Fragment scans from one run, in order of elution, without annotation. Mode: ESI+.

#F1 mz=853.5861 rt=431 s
90.065;11
363.737;8
387.878;8
420.085;6
463.178;11
468.193;4
471.227;8
471.971;7
509.246;6
511.176;9
514.703;6
516.272;7
537.398;8
593.390;6
612.070;10
625.331;9
701.359;10
722.961;8
770.971;6
771.298;11
807.999;11
822.557;7
849.528;7
849.607;7
850.474;6
850.613;6
851.560;7
853.583;100

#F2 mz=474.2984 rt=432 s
117.095;21
158.071;18
163.136;29
195.126;18
205.164;17
211.209;29
231.124;17
248.154;10
255.230;32
256.243;21
268.106;29
269.255;26
311.261;18
335.199;24
348.315;18
379.886;20
391.344;13
392.353;21
393.340;22
409.345;13
412.089;14
433.209;22
456.349;18
471.252;20
471.295;26
471.326;32
472.338;10
474.295;100

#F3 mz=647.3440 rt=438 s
103.074;14
117.091;14
223.016;17
238.170;13
239.146;15
244.120;18
269.216;17
269.244;16
271.262;16
276.177;22
297.226;16
314.972;16
346.245;19
405.266;16
421.342;14
422.819;13
450.831;18
463.357;16
527.383;39
529.389;13
531.375;21
559.295;16
567.372;16
567.446;15
610.356;15
643.919;27
644.851;19
647.341;100

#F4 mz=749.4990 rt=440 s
199.023;9
218.919;17
257.233;9
270.947;8
295.272;8
392.945;7
393.905;12
414.219;8
424.762;14
493.297;12
560.299;9
571.274;8
603.033;11
624.374;8
632.321;11
649.406;13
667.388;8
668.396;12
673.544;8
701.490;12
704.415;9
711.064;15
734.492;8
738.902;9
745.081;8
745.540;10
746.386;8
749.502;100

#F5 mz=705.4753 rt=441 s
89.077;9
133.086;7
171.093;8
223.099;9
238.091;7
251.036;7
255.231;9
337.214;7
350.221;10
351.295;6
379.281;9
399.358;6
476.854;8
500.952;6
565.122;6
575.040;5
611.488;6
611.582;6
614.713;5
615.666;7
628.491;5
647.322;5
650.142;4
654.246;6
694.277;4
703.326;11
703.437;6
705.474;100

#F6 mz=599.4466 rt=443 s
109.102;13
247.032;20
311.862;13
312.295;13
313.115;10
327.236;11
362.719;7
392.830;11
399.179;19
399.207;11
401.139;7
422.827;11
429.293;7
440.866;12
498.085;12
538.741;11
548.175;12
567.377;15
581.467;8
582.394;18
592.322;12
596.373;15
596.716;17
597.032;23
597.290;11
597.383;35
597.801;15
599.446;100

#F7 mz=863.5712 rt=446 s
215.169;4
281.251;5
282.257;5
331.168;4
411.997;4
462.800;6
578.455;4
579.763;4
609.336;3
611.355;4
635.108;5
676.623;4
700.567;4
765.428;4
765.553;4
766.525;6
767.535;5
768.511;4
823.578;4
827.309;4
829.102;4
845.502;4
859.609;7
860.616;6
860.719;4
860.958;5
861.624;4
863.570;100

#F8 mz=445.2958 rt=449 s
89.068;33
111.110;18
117.093;18
219.093;20
230.809;10
232.127;23
255.266;13
257.076;18
273.164;17
284.822;14
383.122;16
387.339;15
437.229;18
438.247;18
441.338;22
443.227;12
445.299;100

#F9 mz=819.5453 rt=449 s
132.072;19
162.128;23
261.949;24
322.988;15
332.826;22
345.000;16
353.149;19
413.283;15
434.242;15
473.208;13
512.964;16
590.050;15
600.043;14
612.695;28
633.302;17
646.683;35
721.445;15
721.506;16
723.518;26
738.615;13
743.418;16
752.967;24
787.636;27
799.034;14
812.437;17
817.485;16
817.570;19
819.547;100

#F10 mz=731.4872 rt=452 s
117.091;9
131.072;13
177.116;8
219.217;8
224.169;12
254.894;12
282.258;12
283.246;10
287.150;9
362.329;9
406.033;8
459.927;7
461.204;10
477.251;14
503.305;10
504.498;9
632.533;12
684.094;12
684.464;8
686.388;11
713.540;8
713.579;8
714.574;8
714.659;10
715.607;8
719.416;10
728.501;8
731.494;100

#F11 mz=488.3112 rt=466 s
95.085;25
134.090;20
279.991;12
283.264;19
283.296;6
284.178;16
284.265;18
284.806;25
287.741;17
350.908;20
360.364;20
360.784;14
368.695;10
391.167;21
409.374;11
421.253;23
445.289;15
451.395;15
470.739;12
486.062;10
486.400;15
486.501;14
488.316;100

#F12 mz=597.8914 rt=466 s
103.074;86
133.084;78
151.102;100
175.129;70
186.985;43
227.199;41
229.209;57
238.045;41
262.863;54
284.208;89
301.274;46
311.297;70
312.324;49
384.344;46
384.703;54
422.718;84
455.241;68
460.721;68
516.684;46
530.216;46
530.679;84
550.655;59
558.308;43
594.895;59
595.337;62
595.419;68
595.473;49
595.920;68

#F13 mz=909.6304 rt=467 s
235.174;6
243.132;10
284.262;15
284.285;10
346.931;8
350.139;7
368.075;7
427.307;8
430.292;9
433.214;11
503.098;6
654.323;7
671.386;6
722.966;6
783.657;7
811.723;6
818.158;6
833.846;10
854.147;6
865.569;8
896.077;15
897.843;7
904.437;9
905.662;6
905.680;10
905.706;9
906.681;9
909.632;100

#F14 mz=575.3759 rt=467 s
83.084;20
133.085;14
161.050;20
184.885;15
272.145;11
314.280;18
339.324;13
361.268;11
367.143;15
394.229;15
436.282;14
476.772;10
507.113;11
512.883;11
526.489;15
527.373;17
528.359;13
555.078;13
555.449;10
564.350;13
572.355;18
572.903;21
573.313;15
573.370;10
573.419;25
573.473;15
575.379;100

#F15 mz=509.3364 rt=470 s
83.086;7
89.058;16
90.057;10
95.085;8
97.097;9
134.090;12
175.097;9
222.140;10
256.266;9
265.160;7
272.256;10
289.127;10
300.283;8
309.283;9
339.343;8
373.239;10
384.730;8
393.207;12
420.231;10
427.335;12
455.291;9
459.315;8
497.761;9
498.295;7
498.349;11
498.895;10
507.364;10
509.337;100

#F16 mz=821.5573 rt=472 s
80.946;7
167.103;7
231.106;6
232.923;5
267.200;7
269.098;9
272.250;8
283.265;10
284.271;8
338.848;7
339.097;7
421.269;6
488.871;5
490.793;9
505.679;11
549.336;10
565.321;12
572.946;5
604.599;7
709.498;7
723.544;9
777.848;13
816.638;12
817.628;9
818.944;6
819.547;6
819.623;6
821.557;100

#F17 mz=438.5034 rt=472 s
242.279;15
270.315;10
289.188;8
361.336;5
419.403;21
420.790;10
433.185;10
435.866;5
435.983;7
438.500;100

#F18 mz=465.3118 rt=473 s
83.086;18
89.064;12
97.100;18
111.114;9
123.114;10
125.131;14
137.128;13
162.908;10
175.094;13
177.116;16
178.119;27
240.268;9
262.914;10
310.826;11
333.188;13
335.688;13
397.244;9
420.378;9
440.327;9
454.318;13
455.554;16
465.312;100

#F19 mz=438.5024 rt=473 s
89.061;24
90.975;11
115.962;17
126.053;19
133.088;14
284.833;14
314.160;19
349.182;14
366.678;16
422.742;12
438.501;100

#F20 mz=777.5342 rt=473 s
173.147;7
231.197;10
283.257;6
284.272;8
312.327;6
324.856;5
346.791;7
384.363;6
402.768;6
453.042;6
465.718;6
476.103;7
521.275;5
549.468;8
576.852;6
613.347;10
615.049;7
619.443;8
693.976;8
733.996;5
734.659;8
739.536;8
743.680;7
758.486;8
762.374;4
774.597;5
774.835;5
777.533;100

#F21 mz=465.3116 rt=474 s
85.086;30
89.061;40
97.101;29
133.084;39
221.147;16
225.112;15
233.130;29
243.297;14
283.185;15
309.276;28
328.799;14
331.143;18
340.930;16
371.226;16
373.324;11
386.682;13
397.284;11
437.507;11
440.281;33
463.251;20
465.311;100

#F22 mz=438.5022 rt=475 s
179.846;6
212.241;9
214.253;7
233.075;7
242.295;10
424.344;6
435.800;4
438.502;100

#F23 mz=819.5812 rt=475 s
147.119;3
245.093;3
335.305;4
418.189;3
421.404;5
428.061;3
443.295;3
454.769;5
509.390;3
517.290;3
524.275;2
549.440;2
567.298;2
615.257;2
623.385;4
639.931;3
665.435;3
669.690;2
672.657;2
706.642;3
755.632;3
770.800;2
815.627;3
816.559;2
816.626;3
816.673;3
817.760;2
819.584;100

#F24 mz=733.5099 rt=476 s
204.201;20
240.914;15
283.266;16
424.710;11
454.264;8
477.277;11
495.308;11
507.150;14
509.386;16
561.361;18
618.790;17
633.480;12
638.678;10
659.367;12
662.398;13
696.784;8
703.412;10
713.505;11
729.547;10
730.849;6
731.415;14
731.526;100
731.630;8
731.899;11
733.506;79

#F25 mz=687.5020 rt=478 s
87.044;5
89.098;5
111.118;5
182.965;3
285.270;5
295.125;3
299.261;3
312.278;3
407.313;4
517.240;3
549.421;4
600.600;2
604.403;5
612.183;3
618.665;4
656.204;5
670.587;3
678.448;2
681.169;2
684.130;3
684.447;2
684.551;4
684.566;3
687.501;100

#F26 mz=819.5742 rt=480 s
86.998;3
137.130;13
174.121;10
201.080;10
239.137;20
266.257;8
283.818;10
331.168;11
332.840;8
333.953;7
338.005;6
482.997;11
505.357;8
547.695;8
558.702;9
575.461;9
710.549;11
713.514;9
791.577;11
800.595;5
802.692;10
807.841;5
816.097;16
817.486;12
817.651;6
819.574;100

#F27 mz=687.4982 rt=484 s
117.088;21
125.093;17
175.134;13
197.000;16
213.220;13
259.073;16
273.204;9
311.297;16
331.233;13
363.129;10
389.253;13
470.812;10
472.689;10
503.899;13
530.344;12
531.417;12
546.228;10
549.453;12
563.372;13
621.412;10
626.860;12
661.439;14
667.203;13
677.401;10
679.462;16
682.922;17
685.146;18
687.505;100

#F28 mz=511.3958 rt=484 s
175.129;15
180.916;10
256.273;10
285.297;12
286.276;9
298.250;8
300.299;9
326.805;16
340.816;11
351.942;11
395.460;10
464.710;8
486.760;15
487.687;10
494.488;6
508.410;12
508.545;12
508.792;8
511.396;100

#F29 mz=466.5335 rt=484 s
107.969;26
223.129;12
242.260;11
252.882;20
256.186;14
325.108;19
385.234;10
401.163;14
418.840;17
423.311;21
424.746;19
456.354;23
464.318;7
466.534;100

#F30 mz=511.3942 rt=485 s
163.952;3
184.888;9
186.960;7
226.255;8
246.973;11
254.236;14
272.258;13
273.249;13
287.109;11
300.296;8
312.345;16
323.168;14
377.929;5
384.801;6
404.721;7
432.742;9
464.872;7
467.844;7
468.840;5
475.347;6
507.531;7
508.590;6
508.788;11
509.421;8
511.395;100

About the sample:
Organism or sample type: Homo sapiens
Mass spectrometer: maXis
Sample: time: Week 7; method: reverse phase C18, positive ESI, Maxis Impact II; clinical group: healthy; material: skin swab, upper back
Study: Lululemon clothes study
MassIVE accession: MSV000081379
